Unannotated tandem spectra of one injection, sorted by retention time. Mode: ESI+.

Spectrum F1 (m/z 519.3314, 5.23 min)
447.295  1000; 448.298  251; 449.302  51; 517.351  32

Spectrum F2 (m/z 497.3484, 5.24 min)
103.080  153; 131.075  544; 145.108  64; 147.119  63; 149.100  1000; 150.102  70; 159.119  69; 175.116  84; 189.130  300; 203.147  63;
213.166  66; 248.025  56; 271.208  57; 333.156  201; 351.164  192; 383.296  182; 384.302  55; 462.271  62

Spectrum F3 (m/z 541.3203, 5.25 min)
116.075  176; 120.086  135; 122.065  86; 131.073  111; 132.106  60; 138.095  410; 139.098  91; 162.116  115; 207.152  166; 235.148  132;
251.178  1000; 252.182  228; 255.214  61; 263.144  174; 279.172  612; 280.178  109; 411.292  139; 426.238  185

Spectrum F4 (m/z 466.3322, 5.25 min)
85.033  530; 123.048  880; 124.052  77; 133.105  60; 137.064  58; 144.106  101; 147.121  51; 159.120  49; 163.079  104; 277.220  242;
287.203  69; 305.214  1000; 306.219  238; 323.227  54; 407.245  237; 408.250  82; 413.308  51; 447.246  61

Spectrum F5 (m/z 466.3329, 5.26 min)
85.034  614; 95.090  60; 109.106  62; 123.048  1000; 124.051  138; 133.106  81; 143.089  79; 144.106  246; 145.105  99; 159.120  90;
269.193  73; 277.217  229; 305.214  999; 306.219  317; 337.224  80; 407.242  184; 408.246  58; 447.242  107

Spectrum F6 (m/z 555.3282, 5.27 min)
85.033  455; 105.075  265; 119.090  410; 122.032  305; 130.054  1000; 130.090  204; 133.106  326; 144.106  649; 160.046  172; 164.042  397;
183.068  150; 189.168  927; 203.183  161; 243.149  258; 333.209  698; 334.213  225; 394.297  188; 426.266  161

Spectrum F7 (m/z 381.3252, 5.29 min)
72.085  148; 135.085  218; 145.105  105; 147.084  121; 149.099  99; 151.079  698; 163.079  585; 165.096  152; 175.115  167; 229.199  100;
247.210  183; 257.193  177; 275.203  412; 292.230  330; 346.276  1000; 347.280  192; 363.303  962; 364.307  205

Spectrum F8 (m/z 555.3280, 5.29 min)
85.033  413; 105.075  295; 119.090  577; 122.032  421; 130.054  1000; 130.091  283; 133.105  376; 144.106  760; 160.047  255; 162.026  161;
164.041  327; 183.068  197; 189.168  843; 243.147  210; 333.208  712; 334.213  229; 394.297  219; 426.271  317

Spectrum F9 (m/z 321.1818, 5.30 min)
121.108  83; 137.063  216; 145.107  98; 151.080  253; 161.063  83; 163.080  87; 165.059  712; 167.074  1000; 175.080  92; 177.094  121;
179.073  95; 187.079  97; 191.074  319; 205.089  959; 206.091  122; 215.110  87; 257.155  89; 285.151  178

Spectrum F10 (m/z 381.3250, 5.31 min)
123.085  117; 135.084  183; 147.084  116; 149.100  129; 151.079  627; 163.080  519; 165.095  140; 175.115  129; 177.095  90; 229.198  107;
247.210  187; 257.193  173; 275.204  453; 292.230  330; 346.277  1000; 347.281  209; 363.303  878; 364.306  177

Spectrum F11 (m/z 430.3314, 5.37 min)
85.033  1000; 121.106  86; 135.121  161; 144.105  201; 147.121  96; 149.136  119; 159.121  135; 161.136  94; 205.198  127; 223.209  168;
251.202  102; 269.217  90; 287.224  495; 288.228  88; 325.239  285; 353.238  122; 389.270  105; 413.306  184

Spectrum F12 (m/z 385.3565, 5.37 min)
72.086  61; 93.074  38; 95.091  52; 107.090  39; 109.104  45; 121.105  37; 133.106  53; 135.120  61; 145.102  36; 159.125  39;
161.135  36; 332.300  52; 350.308  1000; 351.312  220; 353.249  58; 367.335  519; 368.337  122; 371.257  41

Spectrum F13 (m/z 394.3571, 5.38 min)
100.079  272; 105.074  190; 107.089  176; 119.090  255; 133.105  258; 145.105  242; 147.121  363; 148.125  175; 159.120  187; 161.136  366;
162.139  160; 207.141  157; 213.165  226; 214.170  164; 231.177  145; 355.266  355; 356.269  1000; 374.281  182

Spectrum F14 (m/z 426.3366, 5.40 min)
107.090  64; 133.106  76; 145.105  75; 147.120  129; 159.120  106; 161.137  124; 207.142  66; 213.168  119; 231.178  56; 245.157  72;
247.172  150; 261.188  87; 337.255  59; 355.266  1000; 356.270  248; 373.276  445; 374.278  95; 411.223  64

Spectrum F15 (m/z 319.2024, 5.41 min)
93.074  93; 105.074  95; 107.091  84; 109.105  83; 119.091  76; 133.106  85; 137.100  119; 149.100  256; 157.106  83; 165.094  1000;
166.097  86; 177.093  112; 189.093  133; 191.111  131; 203.109  523; 217.125  78; 283.171  108; 301.180  78

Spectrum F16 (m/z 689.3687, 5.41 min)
126.026  74; 146.064  128; 174.059  61; 192.069  162; 199.151  43; 208.066  73; 227.147  89; 318.207  41; 319.244  132; 337.255  401;
338.258  107; 355.264  96; 373.277  37; 462.269  1000; 463.272  345; 464.271  95; 465.263  34; 653.328  41

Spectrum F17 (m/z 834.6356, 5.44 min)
337.256  33; 355.265  907; 356.269  240; 373.276  1000; 374.279  289; 375.281  36; 391.287  93; 426.324  352; 427.326  101; 431.279  120;
817.582  33

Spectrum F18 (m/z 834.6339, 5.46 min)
355.266  841; 356.269  220; 373.276  1000; 374.279  297; 375.284  35; 391.287  95; 426.323  302; 427.328  84; 431.279  107

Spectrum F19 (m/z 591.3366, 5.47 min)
124.081  71; 180.106  1000; 181.110  93; 301.159  93; 303.173  527; 304.176  76; 343.168  271; 344.171  117; 466.234  32; 468.250  138;
469.255  46

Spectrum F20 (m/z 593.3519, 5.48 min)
124.080  57; 180.106  1000; 181.109  117; 303.173  721; 304.177  134; 343.168  177; 344.174  117; 468.252  139; 469.255  46

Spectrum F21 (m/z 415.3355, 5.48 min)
85.034  303; 107.089  169; 119.090  183; 133.105  234; 145.105  346; 147.121  266; 157.105  176; 159.120  303; 161.137  155; 173.137  203;
185.137  139; 187.152  147; 199.151  193; 213.167  319; 227.182  166; 255.212  183; 397.313  1000; 398.317  316

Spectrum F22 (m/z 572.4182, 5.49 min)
103.080  187; 117.095  82; 131.074  1000; 132.078  64; 175.137  54; 189.116  97; 247.159  38; 471.281  30; 489.287  31; 492.331  36;
505.337  162

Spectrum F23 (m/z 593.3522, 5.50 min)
124.080  78; 180.106  1000; 181.109  118; 303.173  616; 304.177  123; 343.168  158; 344.174  114; 468.251  116; 469.255  37

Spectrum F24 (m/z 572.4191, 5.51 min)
103.080  144; 117.095  64; 131.074  1000; 132.077  59; 175.136  41; 189.115  93; 247.158  32; 505.336  183

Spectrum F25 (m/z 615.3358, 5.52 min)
131.074  183; 146.061  89; 180.105  61; 202.087  442; 203.090  60; 281.130  36; 281.161  48; 311.137  33; 313.155  1000; 314.156  168;
315.170  104; 325.154  558; 326.158  104; 327.168  39; 367.163  43; 462.269  53; 463.273  32; 490.235  112

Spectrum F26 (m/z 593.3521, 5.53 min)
124.080  49; 180.106  1000; 181.109  103; 303.173  432; 304.177  79; 343.168  64; 344.174  44; 468.251  44; 470.266  51

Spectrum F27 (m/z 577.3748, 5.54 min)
505.336  1000; 506.339  232; 507.342  60

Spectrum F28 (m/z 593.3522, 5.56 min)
124.080  67; 180.106  1000; 181.109  119; 303.173  585; 304.176  107; 343.168  126; 344.174  82; 468.251  97; 469.254  31

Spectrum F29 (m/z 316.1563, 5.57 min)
120.083  69; 121.104  63; 124.079  137; 134.100  41; 138.097  57; 178.058  79; 180.106  1000; 181.107  81; 196.066  70; 204.037  151;
206.055  57; 214.080  67; 222.047  218; 224.064  84; 240.057  373; 241.059  97; 242.072  66; 258.068  218

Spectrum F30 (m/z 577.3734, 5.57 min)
131.075  40; 180.106  38; 505.336  1000; 506.339  285; 507.344  35; 575.340  72

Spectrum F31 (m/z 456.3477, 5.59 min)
85.033  1000; 95.090  133; 109.105  83; 121.105  290; 133.105  108; 135.121  350; 144.107  254; 145.107  88; 147.120  139; 149.100  111;
149.136  166; 161.136  134; 165.131  93; 259.208  167; 277.219  707; 278.223  174; 361.240  192; 379.250  224

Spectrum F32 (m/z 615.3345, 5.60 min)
117.095  63; 131.074  57; 146.061  66; 180.105  73; 202.087  639; 203.089  58; 281.164  43; 313.155  1000; 314.160  163; 315.168  174;
325.155  538; 326.158  94; 337.253  51; 357.277  65; 428.297  94; 462.271  67; 490.235  90; 494.344  53

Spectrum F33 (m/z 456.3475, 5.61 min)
85.033  1000; 95.090  111; 107.090  161; 109.105  114; 121.105  303; 133.106  159; 135.121  320; 144.106  302; 147.121  177; 149.100  595;
149.136  135; 189.131  188; 259.208  146; 277.219  618; 278.223  122; 351.254  117; 361.239  154; 379.250  181

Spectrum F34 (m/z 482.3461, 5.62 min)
75.031  161; 133.105  115; 147.120  136; 149.099  161; 157.107  107; 159.120  158; 162.117  415; 174.099  210; 199.152  196; 209.136  236;
213.168  242; 227.147  217; 227.182  178; 319.244  323; 337.256  737; 338.260  177; 428.300  1000; 429.305  343

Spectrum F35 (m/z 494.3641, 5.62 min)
85.033  485; 123.048  880; 124.052  70; 144.106  208; 145.106  65; 149.100  604; 159.120  58; 175.116  62; 189.131  351; 201.131  72;
203.147  64; 305.251  279; 306.252  77; 333.245  1000; 334.249  284; 435.280  193; 436.278  89; 491.337  58

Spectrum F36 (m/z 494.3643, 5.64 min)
85.034  729; 109.106  91; 123.048  875; 123.122  137; 133.104  122; 135.120  138; 145.105  82; 147.119  123; 149.101  1000; 151.079  82;
189.131  424; 190.134  132; 203.147  116; 305.247  209; 333.245  895; 334.247  230; 435.275  237; 436.273  83

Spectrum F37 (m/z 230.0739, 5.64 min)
130.032  178; 140.056  53; 143.054  68; 154.070  40; 156.085  108; 158.065  328; 169.056  461; 170.062  97; 174.041  156; 184.027  53;
186.040  49; 196.079  51; 197.086  87; 202.036  1000; 202.074  124; 203.039  87; 204.034  60; 215.043  87

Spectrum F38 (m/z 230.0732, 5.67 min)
115.059  40; 129.074  40; 130.032  188; 143.052  38; 147.031  56; 156.085  85; 158.064  392; 169.056  397; 170.062  81; 174.040  279;
175.024  51; 184.080  44; 186.041  41; 197.085  86; 202.035  1000; 202.072  59; 203.038  91; 215.047  71

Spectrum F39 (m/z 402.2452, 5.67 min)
95.090  280; 107.090  182; 109.105  167; 119.090  150; 121.105  491; 126.026  459; 133.105  267; 135.121  504; 145.105  209; 147.121  242;
149.136  280; 159.119  194; 161.137  265; 175.153  135; 277.218  1000; 278.224  153; 361.110  187; 383.331  137

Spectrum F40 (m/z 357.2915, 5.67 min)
81.074  143; 85.034  1000; 95.090  190; 105.074  182; 107.089  153; 109.106  181; 119.091  206; 121.105  269; 133.105  300; 135.120  282;
147.120  306; 149.098  139; 149.136  264; 159.120  201; 161.136  317; 175.151  142; 215.182  220; 297.210  253

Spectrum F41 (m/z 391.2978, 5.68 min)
121.105  221; 133.105  279; 135.120  223; 145.105  336; 147.120  395; 159.121  422; 161.136  397; 187.150  212; 199.152  250; 201.167  248;
213.166  234; 215.182  467; 309.261  451; 327.271  536; 337.255  353; 353.249  224; 355.265  1000; 373.275  324

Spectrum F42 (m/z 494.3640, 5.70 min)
85.033  432; 123.048  864; 124.052  71; 137.064  58; 144.106  160; 149.063  34; 149.100  45; 163.079  46; 305.251  216; 306.255  50;
333.245  1000; 334.249  222; 335.253  37; 351.256  31; 357.245  32; 435.275  205; 436.279  69

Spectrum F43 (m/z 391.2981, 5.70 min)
105.074  173; 131.090  203; 133.105  360; 135.121  198; 145.105  241; 147.119  259; 159.121  610; 161.136  259; 173.136  231; 199.153  210;
201.166  171; 213.167  245; 215.182  168; 327.271  201; 337.256  270; 355.266  1000; 356.267  234; 373.275  194

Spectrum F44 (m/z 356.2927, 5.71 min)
81.074  82; 85.033  1000; 86.036  74; 93.074  85; 95.091  90; 105.076  89; 109.105  73; 121.107  75; 131.088  73; 133.106  106;
135.120  137; 144.105  85; 147.121  119; 149.137  92; 159.118  79; 161.137  110; 189.169  87; 297.210  126

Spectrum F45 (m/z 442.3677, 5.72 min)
81.075  59; 83.090  49; 85.033  1000; 86.035  39; 95.090  88; 97.106  44; 109.105  73; 123.121  46; 133.106  54; 135.121  46;
144.105  215; 145.107  53; 147.121  78; 149.099  187; 161.136  43; 175.154  43; 189.132  61; 263.240  60

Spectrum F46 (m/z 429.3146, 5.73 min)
107.089  282; 119.091  233; 133.106  350; 145.104  214; 147.120  264; 159.121  615; 171.120  217; 173.137  249; 187.152  257; 199.152  377;
213.169  389; 227.183  279; 253.200  319; 255.214  222; 383.297  330; 411.291  448; 411.328  1000; 412.332  219

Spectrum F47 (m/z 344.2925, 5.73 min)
85.033  1000; 95.091  72; 109.104  69; 144.106  173; 145.104  45; 165.021  301; 166.024  182; 167.027  64; 183.178  63; 285.205  176;
342.339  185

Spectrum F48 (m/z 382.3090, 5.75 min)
69.076  232; 81.074  211; 85.033  1000; 95.090  185; 107.091  101; 109.104  413; 119.089  122; 121.107  122; 123.121  215; 135.122  114;
144.107  391; 145.107  106; 147.121  159; 153.131  219; 159.122  109; 241.148  127; 255.165  241; 348.291  130

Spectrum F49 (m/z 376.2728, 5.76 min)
109.106  41; 125.075  64; 126.060  68; 191.121  40; 208.147  143; 209.132  436; 210.131  41; 218.132  195; 219.118  56; 275.179  290;
276.184  34; 292.205  839; 293.190  495; 294.193  86; 302.189  1000; 303.192  144; 357.279  54; 358.253  84

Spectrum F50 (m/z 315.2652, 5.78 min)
79.059  210; 81.075  751; 93.074  360; 95.090  1000; 107.090  351; 109.105  897; 119.090  236; 121.106  430; 123.122  292; 131.090  210;
133.105  329; 135.121  401; 145.105  249; 147.122  237; 149.137  273; 159.121  275; 161.136  297; 261.224  209

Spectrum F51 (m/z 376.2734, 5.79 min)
105.073  141; 119.091  155; 133.104  154; 135.121  184; 147.121  204; 149.135  151; 161.135  259; 208.149  172; 209.131  495; 215.182  128;
218.131  156; 275.178  327; 292.204  1000; 293.188  401; 302.189  964; 303.192  161; 357.282  251; 358.281  135

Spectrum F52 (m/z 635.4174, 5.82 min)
131.074  81; 563.378  1000; 564.382  304; 565.385  32

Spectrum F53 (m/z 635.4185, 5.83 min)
536.234  32; 563.378  1000; 564.380  345; 565.382  46

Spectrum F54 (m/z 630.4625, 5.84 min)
103.080  176; 117.095  67; 131.074  1000; 132.077  60; 175.137  53; 189.117  135; 247.157  43; 563.380  212

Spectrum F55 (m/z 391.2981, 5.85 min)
107.090  88; 145.105  501; 147.121  141; 149.137  227; 159.120  123; 161.137  105; 199.152  200; 201.167  165; 213.167  151; 215.183  199;
227.183  102; 245.157  93; 309.261  1000; 310.263  235; 319.245  98; 337.256  247; 355.266  574; 356.269  129

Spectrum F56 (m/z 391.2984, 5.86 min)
107.090  93; 133.105  125; 145.105  560; 147.120  175; 149.136  213; 159.120  143; 161.137  114; 199.152  270; 201.167  198; 213.167  170;
215.183  219; 227.183  123; 309.260  1000; 310.264  223; 319.245  94; 337.255  247; 355.266  578; 356.269  131

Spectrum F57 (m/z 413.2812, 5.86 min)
109.106  482; 133.103  511; 135.121  501; 145.106  1000; 147.121  715; 149.135  537; 157.105  487; 159.122  999; 161.137  621; 173.137  472;
199.154  566; 213.166  497; 252.189  400; 253.198  607; 271.210  422; 395.335  676; 401.256  401; 401.759  401

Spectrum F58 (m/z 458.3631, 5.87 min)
85.033  704; 105.075  174; 109.105  183; 135.119  198; 144.107  156; 145.105  216; 147.121  176; 149.099  564; 149.137  177; 161.135  171;
166.088  198; 315.255  522; 353.272  162; 413.270  267; 414.271  1000; 415.274  266; 429.234  231; 447.243  298

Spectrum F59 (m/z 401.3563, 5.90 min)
95.090  257; 109.105  308; 121.106  404; 127.116  331; 133.105  346; 135.120  535; 147.120  684; 149.136  396; 161.137  482; 175.151  294;
187.151  303; 189.167  290; 201.166  384; 203.182  298; 215.182  500; 365.323  353; 383.333  1000; 384.336  254

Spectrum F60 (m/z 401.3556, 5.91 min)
95.090  294; 107.090  426; 109.106  411; 121.106  415; 133.106  447; 135.120  694; 147.121  656; 149.137  519; 161.136  701; 163.153  277;
175.152  417; 189.167  293; 201.167  491; 203.183  317; 215.182  423; 365.322  414; 383.333  1000; 384.337  319

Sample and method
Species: Mus musculus
Mass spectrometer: impact
Health: healthy
Infection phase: post
Latitude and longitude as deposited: 32.84 N, 117.26 W
Method: LC-MS C18 positive ESI, maXis Impact
Time: day 49 post-infection
Extract: 50% methanol
Material: feces
Treatment: uninfected control
